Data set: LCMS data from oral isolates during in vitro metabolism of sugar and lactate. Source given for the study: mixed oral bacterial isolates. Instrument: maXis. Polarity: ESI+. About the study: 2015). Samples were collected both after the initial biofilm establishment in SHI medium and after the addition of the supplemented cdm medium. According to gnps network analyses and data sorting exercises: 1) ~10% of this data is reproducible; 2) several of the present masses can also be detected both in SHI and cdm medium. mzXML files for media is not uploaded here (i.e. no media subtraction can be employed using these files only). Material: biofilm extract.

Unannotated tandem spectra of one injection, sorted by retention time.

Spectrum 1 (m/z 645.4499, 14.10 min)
148.087:1488 150.126:9999 151.131:2064 339.200:1600 359.220:4736 360.223:2783 585.483:1664 607.481:1535 642.420:1888 642.598:1695 643.427:6337 643.528:1936 643.596:1664 645.452:9486

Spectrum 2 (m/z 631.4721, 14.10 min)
150.128:9496 151.130:1145 172.115:1319 311.289:2242 347.212:1098 589.251:1075 593.473:1157 628.452:1273 628.507:1869 628.594:1238 629.451:9145 629.509:1997 629.578:1682 631.467:9999

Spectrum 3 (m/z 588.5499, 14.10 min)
107.085:1449 150.128:9999 157.098:1285 164.143:1405 165.090:1155 360.185:1231 485.360:1438 486.363:991 545.373:1024 549.402:1471 585.462:2004 585.534:1405 586.512:2602 588.550:4760

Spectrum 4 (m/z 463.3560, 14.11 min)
149.130:665 177.044:884 197.056:491 236.062:499 348.275:476 419.335:544 421.342:846 434.354:559 444.357:559 446.335:552 460.389:945 461.338:3930 461.392:839 463.354:9999

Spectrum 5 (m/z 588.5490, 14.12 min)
136.110:1621 150.128:9999 151.128:1459 360.179:3892 362.170:1730 423.349:1257 485.354:1797 549.292:4000 551.304:1257 585.447:2702 585.497:1932 586.490:1892 586.525:3013 588.549:4648

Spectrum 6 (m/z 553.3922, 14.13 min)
150.125:995 283.318:404 298.345:391 313.181:865 511.393:674 550.435:734 550.533:778 550.626:2303 551.354:621 551.413:448 551.432:500 551.530:787 551.630:2116 553.391:9999

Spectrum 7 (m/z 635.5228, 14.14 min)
150.128:9999 311.291:1210 323.261:1199 335.250:2409 417.254:2232 595.444:1188 597.467:2199 632.472:1265 632.510:2322 632.556:1551 632.606:1341 633.473:3840 633.553:1485 635.521:9623

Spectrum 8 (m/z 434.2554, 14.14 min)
95.085:880 166.939:865 167.993:9999 169.987:1168 189.155:911 201.165:911 212.002:865 213.174:1062 226.956:850 227.149:971 431.334:1168 432.322:1411 432.358:2048 434.253:6630

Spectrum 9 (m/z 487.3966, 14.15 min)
117.059:2647 137.137:2562 167.996:9452 172.114:2689 226.952:4327 310.307:5211 311.313:9999 445.344:9577 446.346:6888 484.389:2772 484.491:5502 485.396:7519 485.489:4874 487.396:8988

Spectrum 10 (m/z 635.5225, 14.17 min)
150.128:9999 151.130:3254 347.219:1396 362.923:2071 593.435:1183 597.469:1503 631.596:1243 632.477:1835 632.555:2697 632.616:2012 633.486:4887 633.543:2910 633.611:1420 635.520:6874

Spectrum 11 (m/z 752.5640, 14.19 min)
150.127:9999 151.128:3354 156.098:1455 173.083:1980 316.277:1555 619.521:2505 620.519:1959 709.389:2444 710.361:1899 748.567:1737 749.585:5717 750.576:3029 750.648:2910 752.562:8525

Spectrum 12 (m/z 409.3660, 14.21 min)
135.000:470 158.958:312 177.166:356 215.176:480 229.197:317 238.162:341 241.191:297 348.275:391 349.182:297 354.367:495 365.916:317 407.342:1183 407.451:331 409.365:9999

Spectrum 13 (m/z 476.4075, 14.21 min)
116.051:7480 172.117:6808 270.982:4966 310.316:5947 433.353:7480 434.348:7910 435.365:9443 436.206:6992 438.210:6194 473.372:8031 474.105:9999 474.284:5212 474.399:7726 474.446:5826

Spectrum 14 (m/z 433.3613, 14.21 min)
121.963:1301 155.144:1343 167.993:4008 172.116:1157 226.952:2004 253.151:1322 262.176:1301 347.181:1178 368.373:1859 368.400:1488 390.371:5971 391.374:1942 431.334:3244 433.365:9999

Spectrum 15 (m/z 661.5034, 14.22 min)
137.114:1931 150.127:9999 151.130:1894 341.199:2276 541.462:2149 601.489:1548 613.531:1658 623.455:1494 657.508:1676 658.510:2131 659.469:3515 659.525:4589 659.565:2641 661.504:6576

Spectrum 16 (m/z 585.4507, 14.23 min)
136.110:314 150.126:2400 151.130:815 528.379:317 529.392:347 537.442:310 544.451:323 545.403:314 582.447:317 582.500:499 583.439:1047 583.500:320 583.590:376 585.448:9999

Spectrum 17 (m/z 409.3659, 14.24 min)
109.100:980 121.107:950 135.118:921 157.104:789 256.213:1111 264.258:789 282.278:965 311.257:804 327.196:994 366.315:877 406.294:1155 407.331:1155 407.374:1096 409.365:9999

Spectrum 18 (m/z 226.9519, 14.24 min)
97.102:4869 111.118:6052 126.036:8287 128.142:9999 154.060:8685 155.127:6183 158.963:9078 161.022:3816 168.142:7895 184.212:7235 208.194:7895 210.114:5000 211.082:4869 224.923:3157

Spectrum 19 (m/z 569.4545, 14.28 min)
123.119:587 134.094:616 150.128:2016 151.131:531 226.952:525 312.328:480 526.405:655 527.422:701 553.439:486 566.531:508 566.556:638 567.414:961 567.466:966 569.454:9999

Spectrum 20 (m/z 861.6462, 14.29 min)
150.127:4829 172.114:1229 254.067:725 561.885:798 622.416:749 632.557:1044 728.502:725 734.509:860 842.261:798 857.578:1191 857.724:934 858.695:1056 859.652:2507 861.638:9999

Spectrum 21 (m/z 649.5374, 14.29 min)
150.126:2966 151.129:1112 182.009:696 323.255:1170 349.270:907 359.215:925 361.233:568 646.448:831 646.531:597 646.611:819 647.455:2077 647.511:1843 647.630:1024 649.538:9999

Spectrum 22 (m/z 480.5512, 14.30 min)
137.131:970 204.168:924 237.109:985 240.237:909 439.129:2030 440.138:1106 441.126:2091 441.291:1136 464.397:1394 477.398:1439 478.308:1045 478.435:3120 478.543:954 480.547:9999

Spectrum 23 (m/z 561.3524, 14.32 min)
136.112:975 150.128:3357 156.139:1295 167.990:1072 310.311:5742 311.316:1229 372.232:3803 374.228:2025 394.406:1012 558.493:945 558.567:991 559.438:1638 559.500:2219 561.351:9999

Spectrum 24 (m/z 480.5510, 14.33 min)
123.115:1093 155.112:897 156.138:1060 174.117:1077 199.180:1420 217.194:1028 256.299:1550 257.224:1093 257.310:929 439.246:914 477.407:2741 478.352:1402 478.435:2512 480.551:9999

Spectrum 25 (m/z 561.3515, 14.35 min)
150.127:6718 151.133:1477 310.310:7128 311.313:2134 372.230:2612 373.232:2134 374.226:2079 394.410:1313 558.502:1778 558.569:2707 559.308:1135 559.437:4597 559.488:3776 561.350:9999

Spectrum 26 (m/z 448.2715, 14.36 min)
124.024:721 137.128:1158 159.973:709 167.992:7377 168.993:1123 169.990:839 226.950:1170 281.216:815 283.266:674 445.356:1691 445.403:792 446.339:1395 446.380:1477 448.269:9999

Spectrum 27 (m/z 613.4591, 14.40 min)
136.111:1089 150.127:9999 151.128:1438 217.100:936 262.134:562 310.312:1575 311.300:545 312.324:1557 610.538:1004 611.324:1124 611.445:5151 611.526:1243 611.614:630 613.460:7411

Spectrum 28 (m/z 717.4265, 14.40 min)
135.105:1941 136.109:1433 150.127:9999 151.129:1571 217.104:1803 242.212:1202 497.284:5082 498.272:1479 657.538:2851 714.330:2234 714.686:1217 715.623:1957 715.688:1694 717.423:4438

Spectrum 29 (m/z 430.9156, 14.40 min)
147.115:1344 150.124:1366 158.962:3635 160.119:1240 165.085:1240 169.987:1177 223.124:1218 226.950:9999 228.947:1155 288.082:1302 317.244:1449 335.306:1218 360.273:1366 429.392:1701

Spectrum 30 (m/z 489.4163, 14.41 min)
167.994:9999 190.123:3530 226.956:5991 445.344:7612 446.349:8344 447.359:5439 463.343:3235 464.360:2905 465.360:3823 486.407:2719 486.501:2683 487.380:4043 487.408:4155 489.416:7646

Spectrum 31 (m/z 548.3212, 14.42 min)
150.128:1579 272.051:737 299.179:1374 327.173:1269 359.201:9999 360.205:3369 361.200:5742 362.202:1616 506.329:1042 545.356:1180 545.487:611 546.426:1343 546.499:2496 548.321:1648

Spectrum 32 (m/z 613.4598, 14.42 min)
136.110:1021 150.128:8876 151.130:1029 270.973:812 305.143:579 408.182:812 494.563:563 565.534:595 569.459:732 571.487:973 610.522:828 610.632:852 611.444:3183 613.458:9999

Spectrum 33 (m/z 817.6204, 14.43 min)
150.127:6913 166.079:940 184.073:2075 196.112:912 217.102:1571 226.954:2230 270.981:954 749.528:1009 756.621:982 779.033:940 814.561:1374 815.629:1612 815.699:1150 817.616:9999

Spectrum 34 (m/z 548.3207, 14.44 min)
150.127:1077 156.137:860 299.181:814 301.182:609 359.200:9999 360.202:2800 361.200:3369 362.200:580 504.325:688 506.326:856 545.487:518 546.407:655 546.499:1390 548.317:1736

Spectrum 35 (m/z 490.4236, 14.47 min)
158.966:2336 167.993:2489 177.047:4585 195.058:2314 216.925:1987 226.949:2510 270.311:2795 324.330:2663 340.344:1528 447.362:2358 452.360:1442 487.395:1681 488.427:2510 490.422:9999

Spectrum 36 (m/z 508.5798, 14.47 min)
226.213:2409 254.247:5043 255.245:2185 256.307:2071 272.256:3828 282.280:7524 283.285:2140 328.312:2071 468.340:2049 469.345:2027 471.364:2478 505.446:2004 506.471:6440 508.580:9999

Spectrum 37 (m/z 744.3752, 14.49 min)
136.111:1892 150.128:9916 151.131:2876 184.074:1479 226.948:1479 384.145:7294 385.149:1860 386.142:1987 507.300:1226 535.281:1628 603.523:1332 741.570:1078 742.566:1173 744.373:9999

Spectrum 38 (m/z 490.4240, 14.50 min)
177.050:4953 195.058:4340 216.922:4340 226.952:8114 242.276:4245 323.341:3584 324.329:7875 326.326:4433 446.352:3300 447.352:4621 449.384:6083 488.382:3962 488.421:3632 490.430:9999

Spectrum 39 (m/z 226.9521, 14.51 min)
109.098:7045 110.105:5341 118.998:5000 158.961:9999 160.971:6135 183.090:5909 184.205:6477 197.107:6135 210.111:5457 211.111:5000 212.127:5567 220.099:5567 225.063:9547 225.201:6135
